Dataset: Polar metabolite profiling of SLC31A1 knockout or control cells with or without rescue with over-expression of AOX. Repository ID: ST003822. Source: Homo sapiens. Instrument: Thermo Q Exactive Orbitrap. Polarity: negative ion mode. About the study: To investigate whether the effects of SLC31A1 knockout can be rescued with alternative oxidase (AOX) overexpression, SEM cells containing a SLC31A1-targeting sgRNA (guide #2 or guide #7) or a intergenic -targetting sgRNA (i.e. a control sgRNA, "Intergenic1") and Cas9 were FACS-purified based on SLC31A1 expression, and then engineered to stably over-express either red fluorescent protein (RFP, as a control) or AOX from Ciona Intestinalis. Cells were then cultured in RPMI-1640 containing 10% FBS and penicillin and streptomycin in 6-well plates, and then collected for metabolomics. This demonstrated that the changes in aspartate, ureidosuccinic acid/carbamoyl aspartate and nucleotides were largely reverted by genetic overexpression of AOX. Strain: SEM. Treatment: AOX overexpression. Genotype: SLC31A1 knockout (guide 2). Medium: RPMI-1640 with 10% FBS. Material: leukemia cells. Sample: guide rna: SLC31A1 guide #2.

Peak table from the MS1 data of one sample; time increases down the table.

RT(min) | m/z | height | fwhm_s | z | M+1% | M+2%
17.94 | 567.832 | 2.5e5 | 20 | - | - | -
17.94 | 683.779 | 1.5e5 | 22 | - | - | -
17.94 | 600.818 | 1.3e5 | 7 | - | - | -
17.95 | 579.812 | 1.6e6 | 19 | - | - | -
17.95 | 184.968 | 1.5e6 | 34 | - | - | -
17.95 | 295.907 | 1.5e6 | 25 | - | - | -
17.95 | 482.871 | 1.3e6 | 24 | - | - | -
17.95 | 277.925 | 1.3e6 | 23 | - | - | -
17.95 | 312.915 | 1.2e6 | 19 | - | - | -
17.95 | 441.864 | 1.2e6 | 25 | - | - | -
17.95 | 206.950 | 1.1e6 | 31 | - | - | -
17.95 | 897.710 | 1.1e6 | 23 | 1 | 17 | -
17.95 | 336.901 | 1.1e6 | 24 | - | - | -
17.95 | 82.975 | 9.5e5 | 29 | - | - | -
17.95 | 789.409 | 8.3e5 | 23 | - | - | -
17.95 | 864.724 | 7.4e5 | 20 | 1 | 39 | -
17.95 | 686.281 | 6.6e5 | 16 | - | - | -
17.95 | 983.679 | 6.1e5 | 20 | - | - | -
17.95 | 163.994 | 5.9e5 | 35 | - | - | -
17.95 | 633.297 | 5.4e5 | 22 | - | - | -
17.95 | 484.851 | 5.4e5 | 22 | - | - | -
17.95 | 654.792 | 5.1e5 | 13 | - | - | -
17.95 | 970.689 | 5.0e5 | 16 | - | - | -
17.95 | 772.250 | 4.4e5 | 23 | 2 | 101 | -
17.95 | 826.735 | 4.3e5 | 22 | - | - | -
17.95 | 190.944 | 4.3e5 | 32 | - | - | -
17.95 | 895.374 | 3.5e5 | 29 | - | - | -
17.95 | 845.731 | 2.9e5 | 7 | - | - | -
17.95 | 230.948 | 2.5e5 | 23 | - | - | -
17.95 | 388.888 | 2.5e5 | 10 | - | - | -
17.95 | 101.989 | 2.0e5 | 9 | - | - | -
17.95 | 165.973 | 1.9e5 | 16 | - | - | -
17.95 | 182.989 | 1.9e5 | 40 | - | - | -
17.95 | 372.894 | 1.9e5 | 13 | - | - | -
17.95 | 103.413 | 1.8e5 | 6 | - | - | -
17.95 | 283.264 | 1.6e5 | 4 | - | - | -
17.95 | 73.978 | 1.5e5 | 12 | - | - | -
17.95 | 285.990 | 1.3e5 | 9 | - | - | -
17.95 | 100.219 | 1.3e5 | 19 | - | - | -
17.95 | 400.655 | 1.2e5 | 8 | - | - | -
17.95 | 85.752 | 1.2e5 | 6 | - | - | -
17.95 | 612.308 | 1.2e5 | 9 | - | - | -
17.95 | 254.930 | 1.0e5 | 18 | - | - | -
17.97 | 362.892 | 8.0e5 | 24 | - | - | -
17.97 | 295.406 | 4.4e5 | 19 | - | - | -
17.97 | 243.979 | 3.8e5 | 18 | - | - | -
17.97 | 548.829 | 3.4e5 | 20 | - | - | -
17.97 | 580.314 | 2.0e5 | 9 | 2 | 98 | -
17.97 | 420.865 | 1.4e5 | 18 | - | - | -
17.97 | 684.114 | 9.4e4 | 4 | - | - | -
17.97 | 758.759 | 1.4e6 | 23 | - | - | -
17.97 | 230.936 | 1.2e6 | 28 | - | - | -
17.97 | 802.744 | 1.0e6 | 20 | - | - | -
17.97 | 754.089 | 6.5e5 | 23 | - | - | -
17.97 | 719.266 | 6.3e5 | 22 | - | - | -
17.97 | 873.384 | 5.1e5 | 19 | - | - | -
17.97 | 706.784 | 3.5e5 | 22 | - | - | -
17.97 | 185.976 | 3.5e5 | 29 | - | - | -
17.97 | 845.230 | 3.5e5 | 16 | - | - | -
17.97 | 825.232 | 3.4e5 | 23 | - | - | -
17.97 | 898.211 | 3.4e5 | 19 | - | - | -
17.97 | 878.215 | 3.0e5 | 15 | - | - | -
17.97 | 803.408 | 2.6e5 | 7 | - | - | -
17.97 | 294.890 | 2.4e5 | 16 | - | - | -
17.97 | 838.397 | 2.4e5 | 9 | - | - | -
17.97 | 628.831 | 2.3e5 | 16 | - | - | -
17.97 | 225.969 | 2.2e5 | 22 | - | - | -
17.97 | 571.822 | 2.2e5 | 23 | - | - | -
17.97 | 720.770 | 2.0e5 | 19 | - | - | -
17.97 | 82.973 | 1.9e5 | 26 | - | - | -
17.97 | 387.880 | 1.7e5 | 4 | - | - | -
17.97 | 483.874 | 1.6e5 | 13 | - | - | -
17.97 | 294.770 | 1.3e5 | 11 | - | - | -
17.97 | 82.087 | 1.2e5 | 20 | - | - | -
17.97 | 257.922 | 1.2e5 | 4 | - | - | -
17.97 | 667.287 | 1.1e5 | 4 | - | - | -
18.00 | 296.920 | 9.8e5 | 25 | - | - | -
18.00 | 348.889 | 8.8e5 | 22 | - | - | -
18.00 | 526.829 | 7.3e5 | 19 | - | - | -
18.00 | 402.884 | 5.8e5 | 25 | - | - | -
18.00 | 134.973 | 3.5e5 | 29 | - | - | -
18.00 | 878.716 | 2.4e5 | 7 | - | - | -
18.00 | 574.821 | 2.1e5 | 20 | - | - | -
18.00 | 271.946 | 2.1e5 | 20 | - | - | -
18.00 | 931.196 | 2.1e5 | 10 | - | - | -
18.00 | 227.022 | 1.7e5 | 3 | - | - | -
18.00 | 813.739 | 1.6e5 | 9 | - | - | -
18.00 | 466.859 | 1.4e5 | 6 | - | - | -
18.00 | 349.390 | 1.3e5 | 8 | - | - | -
18.00 | 242.946 | 1.2e5 | 10 | - | - | -
18.00 | 540.820 | 1.1e5 | 13 | - | - | -
18.02 | 754.423 | 2.4e5 | 13 | - | - | -
18.02 | 378.886 | 1.6e5 | 12 | - | - | -
18.02 | 138.999 | 1.5e5 | 10 | - | - | -
18.02 | 601.806 | 1.1e5 | 6 | - | - | -
18.02 | 73.727 | 8.0e4 | 20 | - | - | -
18.02 | 230.927 | 8.0e4 | 9 | - | - | -
18.04 | 228.913 | 1.5e5 | 13 | - | - | -
18.04 | 478.858 | 8.3e4 | 19 | - | - | -
18.05 | 296.908 | 7.2e5 | 27 | - | - | -
18.05 | 162.954 | 5.4e5 | 10 | - | - | -
18.05 | 760.761 | 2.3e5 | 13 | - | - | -
18.05 | 228.947 | 2.0e5 | 9 | - | - | -
18.05 | 334.948 | 1.2e5 | 19 | - | - | -
18.05 | 257.922 | 1.2e5 | 7 | - | - | -
18.05 | 363.887 | 1.1e5 | 7 | - | - | -
18.05 | 248.895 | 9.9e4 | 8 | - | - | -
18.05 | 655.292 | 9.4e4 | 5 | - | - | -
18.05 | 220.919 | 8.9e4 | 4 | - | - | -
18.07 | 189.943 | 7.2e5 | 32 | - | - | -
18.07 | 162.970 | 1.8e5 | 9 | - | - | -
18.07 | 707.773 | 1.6e5 | 9 | - | - | -
18.07 | 116.963 | 1.3e5 | 6 | - | - | -
18.07 | 199.955 | 1.1e5 | 16 | - | - | -
18.07 | 161.952 | 1.1e5 | 7 | - | - | -
18.07 | 386.881 | 8.5e4 | 7 | - | - | -
18.07 | 402.372 | 8.1e4 | 4 | - | - | -
18.10 | 163.015 | 2.4e5 | 16 | - | - | -
18.10 | 684.113 | 1.5e5 | 3 | - | - | -
18.10 | 146.987 | 1.2e5 | 19 | - | - | -
18.10 | 103.028 | 1.1e5 | 10 | - | - | -
18.10 | 191.951 | 8.8e4 | 6 | - | - | -
18.10 | 898.712 | 8.7e4 | 6 | - | - | -
18.10 | 271.962 | 8.0e4 | 6 | - | - | -
18.10 | 246.981 | 7.8e4 | 9 | - | - | -
18.10 | 356.905 | 7.4e4 | 7 | - | - | -
18.12 | 162.953 | 4.9e5 | 12 | - | - | -
18.12 | 726.781 | 1.5e5 | 7 | - | - | -
18.12 | 112.987 | 1.4e5 | 9 | - | - | -
18.12 | 294.890 | 1.3e5 | 6 | - | - | -
18.14 | 200.958 | 1.3e5 | 25 | - | - | -
18.14 | 228.839 | 1.2e5 | 7 | - | - | -
18.14 | 102.990 | 8.6e4 | 19 | - | - | -
18.17 | 878.712 | 1.0e5 | 9 | - | - | -
18.17 | 694.765 | 7.2e4 | 9 | - | - | -
18.19 | 266.929 | 1.4e5 | 21 | - | - | -
18.19 | 673.770 | 3.3e5 | 9 | - | - | -
18.19 | 620.786 | 2.7e5 | 10 | - | - | -
18.19 | 799.731 | 2.6e5 | 6 | - | - | -
18.19 | 852.715 | 2.5e5 | 7 | - | - | -
18.19 | 567.802 | 2.4e5 | 8 | - | - | -
18.19 | 746.748 | 2.3e5 | 10 | - | - | -
18.19 | 587.799 | 1.9e5 | 7 | - | - | -
18.19 | 188.931 | 1.4e5 | 7 | - | - | -
18.19 | 191.020 | 7.5e4 | 6 | - | - | -
18.22 | 726.751 | 2.6e5 | 9 | - | - | -
18.22 | 779.735 | 2.4e5 | 9 | - | - | -
18.22 | 832.717 | 2.3e5 | 7 | - | - | -
18.22 | 409.357 | 1.0e5 | 12 | - | - | -
18.22 | 229.025 | 8.3e4 | 6 | - | - | -
18.24 | 409.856 | 9.3e4 | 12 | - | - | -
18.24 | 693.767 | 3.4e5 | 7 | - | - | -
18.24 | 946.672 | 2.8e5 | 9 | - | - | -
18.24 | 640.783 | 2.2e5 | 12 | - | - | -
18.24 | 461.838 | 1.5e5 | 9 | - | - | -
18.24 | 905.696 | 1.1e5 | 7 | - | - | -
18.24 | 356.375 | 1.1e5 | 7 | - | - | -
18.24 | 629.776 | 9.1e4 | 9 | - | - | -
18.24 | 177.031 | 8.3e4 | 4 | - | - | -
18.26 | 408.856 | 9.6e5 | 9 | - | - | -
18.26 | 375.869 | 7.4e5 | 12 | 1 | 15 | -
18.26 | 418.840 | 1.8e5 | 12 | - | - | -
18.26 | 432.874 | 1.3e5 | 12 | - | - | -
18.26 | 595.786 | 1.1e5 | 9 | - | - | -
18.26 | 498.846 | 8.2e4 | 15 | - | - | -
18.27 | 522.806 | 1.0e6 | 12 | 1 | 7 | 9
18.27 | 355.873 | 1.0e6 | 11 | 1 | 6 | -
18.27 | 628.774 | 7.0e5 | 12 | - | - | -
18.27 | 734.739 | 4.7e5 | 10 | 1 | 14 | -
18.27 | 840.707 | 4.2e5 | 12 | - | - | -
18.27 | 326.909 | 2.4e5 | 15 | - | - | -
18.27 | 681.757 | 2.2e5 | 7 | - | - | -
18.27 | 648.770 | 1.9e5 | 7 | - | - | -
18.27 | 309.894 | 1.9e5 | 18 | - | - | -
18.27 | 668.765 | 1.8e5 | 10 | 1 | 14 | -
18.27 | 417.845 | 1.8e5 | 12 | - | - | -
18.27 | 754.737 | 1.6e5 | 7 | - | - | -
18.27 | 701.754 | 1.6e5 | 9 | - | - | -
18.27 | 415.859 | 1.2e5 | 12 | - | - | -
18.27 | 807.718 | 1.1e5 | 6 | - | - | -
18.27 | 500.824 | 9.9e4 | 11 | - | - | -
18.27 | 924.686 | 9.8e4 | 6 | - | - | -
18.27 | 860.704 | 9.4e4 | 4 | - | - | -
18.27 | 774.733 | 8.5e4 | 9 | - | - | -
18.27 | 564.800 | 7.5e4 | 13 | - | - | -
18.27 | 694.094 | 7.2e4 | 4 | - | - | -
18.29 | 481.830 | 7.5e4 | 12 | - | - | -
18.29 | 562.801 | 6.3e5 | 12 | - | - | -
18.29 | 284.899 | 4.4e5 | 14 | - | - | -
18.29 | 312.876 | 3.4e5 | 15 | - | - | -
18.29 | 311.881 | 2.1e5 | 13 | - | - | -
18.29 | 392.881 | 1.7e5 | 15 | - | - | -
18.29 | 342.884 | 1.5e5 | 24 | - | - | -
18.29 | 689.744 | 1.4e5 | 7 | 1 | 31 | -
18.29 | 636.760 | 1.3e5 | 7 | 1 | 29 | -
18.29 | 112.988 | 1.2e5 | 10 | - | - | -
18.29 | 962.646 | 1.2e5 | 7 | - | - | -
18.29 | 325.925 | 1.2e5 | 14 | - | - | -
18.29 | 762.724 | 1.1e5 | 6 | - | - | -
18.29 | 684.742 | 1.1e5 | 12 | - | - | -
